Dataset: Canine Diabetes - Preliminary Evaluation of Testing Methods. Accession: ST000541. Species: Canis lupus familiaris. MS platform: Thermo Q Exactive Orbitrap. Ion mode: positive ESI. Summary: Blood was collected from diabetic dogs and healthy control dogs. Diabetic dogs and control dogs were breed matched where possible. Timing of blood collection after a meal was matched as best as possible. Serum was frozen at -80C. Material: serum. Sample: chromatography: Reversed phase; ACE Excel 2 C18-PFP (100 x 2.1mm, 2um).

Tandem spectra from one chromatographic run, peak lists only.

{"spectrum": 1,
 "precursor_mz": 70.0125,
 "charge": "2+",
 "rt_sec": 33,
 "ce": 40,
 "peakList": [[114.939,26],[108.793,28],[105.684,26],[98.615,25],[78.329,25],[76.515,464],[67.510,467],[65.410,26],[58.505,28],[56.965,1000]]}

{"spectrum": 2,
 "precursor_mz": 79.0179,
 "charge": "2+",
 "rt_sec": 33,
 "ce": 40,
 "peakList": [[97.008,55],[88.023,21],[85.521,81],[79.018,23],[76.515,448],[74.975,22],[67.510,364],[58.505,47],[56.965,1000]]}

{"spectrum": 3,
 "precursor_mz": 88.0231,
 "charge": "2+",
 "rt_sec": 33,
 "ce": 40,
 "peakList": [[94.526,24],[88.023,82],[85.521,346],[79.018,40],[76.515,674],[74.975,31],[70.065,50],[67.510,281],[60.045,108],[58.505,43],[56.965,1000]]}

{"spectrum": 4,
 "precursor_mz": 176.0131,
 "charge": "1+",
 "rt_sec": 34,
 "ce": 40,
 "peakList": [[176.013,98],[166.029,97],[158.002,60],[153.956,62],[148.018,35],[146.961,102],[138.034,58],[135.945,22],[128.951,77],[125.002,1000],[106.992,218],[97.008,693],[90.948,23],[78.997,167],[72.937,51],[55.935,138]]}

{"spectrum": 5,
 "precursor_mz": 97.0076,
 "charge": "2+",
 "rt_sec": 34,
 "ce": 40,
 "peakList": [[134.012,19],[116.002,14],[97.008,1000],[88.023,27],[86.006,6],[85.520,130],[83.523,12],[80.013,16],[79.054,13],[79.018,19],[78.997,88],[76.515,184],[74.975,13],[70.029,6],[69.070,6],[69.034,28],[67.510,42],[60.987,34],[60.045,40],[56.965,190],[56.050,19],[55.055,12]]}

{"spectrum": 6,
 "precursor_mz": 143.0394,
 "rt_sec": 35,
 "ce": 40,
 "peakList": [[138.991,21],[131.974,48],[120.981,108],[120.023,141],[113.963,45],[102.970,225],[97.008,120],[90.948,29],[84.960,1000],[78.997,29],[72.937,56],[56.965,111],[56.943,60]]}

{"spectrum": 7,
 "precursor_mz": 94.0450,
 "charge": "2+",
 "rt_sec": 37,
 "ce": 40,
 "peakList": [[100.024,38],[91.010,21],[84.959,23],[80.535,63],[80.510,43],[80.034,437],[76.979,40],[72.028,85],[71.530,149],[71.029,1000],[68.527,136],[67.054,22],[64.955,43],[62.024,35],[60.958,20],[59.521,173],[58.029,66],[56.965,142]]}

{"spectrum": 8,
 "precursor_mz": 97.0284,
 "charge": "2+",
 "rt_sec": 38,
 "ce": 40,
 "peakList": [[144.028,58],[134.012,70],[131.860,62],[131.674,63],[113.039,55],[112.293,57],[97.028,505],[85.521,787],[80.013,90],[78.997,141],[76.515,816],[69.034,147],[68.050,61],[67.510,92],[60.045,260],[59.875,60],[56.965,1000],[56.050,148],[55.055,75],[55.018,79]]}

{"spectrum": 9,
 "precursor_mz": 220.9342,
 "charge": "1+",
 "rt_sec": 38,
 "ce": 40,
 "peakList": [[199.292,27],[198.510,29],[101.361,27],[90.977,1000],[56.915,24]]}

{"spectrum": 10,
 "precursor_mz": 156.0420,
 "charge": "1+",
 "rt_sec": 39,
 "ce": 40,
 "peakList": [[156.042,141],[143.898,36],[138.861,40],[124.055,38],[110.071,221],[62.982,1000]]}

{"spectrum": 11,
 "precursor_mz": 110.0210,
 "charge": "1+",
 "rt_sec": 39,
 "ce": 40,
 "peakList": [[79.058,934],[76.515,1000],[73.081,905]]}

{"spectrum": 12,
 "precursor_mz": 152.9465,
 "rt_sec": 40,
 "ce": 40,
 "peakList": [[114.272,877],[101.559,908],[99.857,768],[67.609,1000],[64.070,936],[57.584,874],[51.338,937]]}
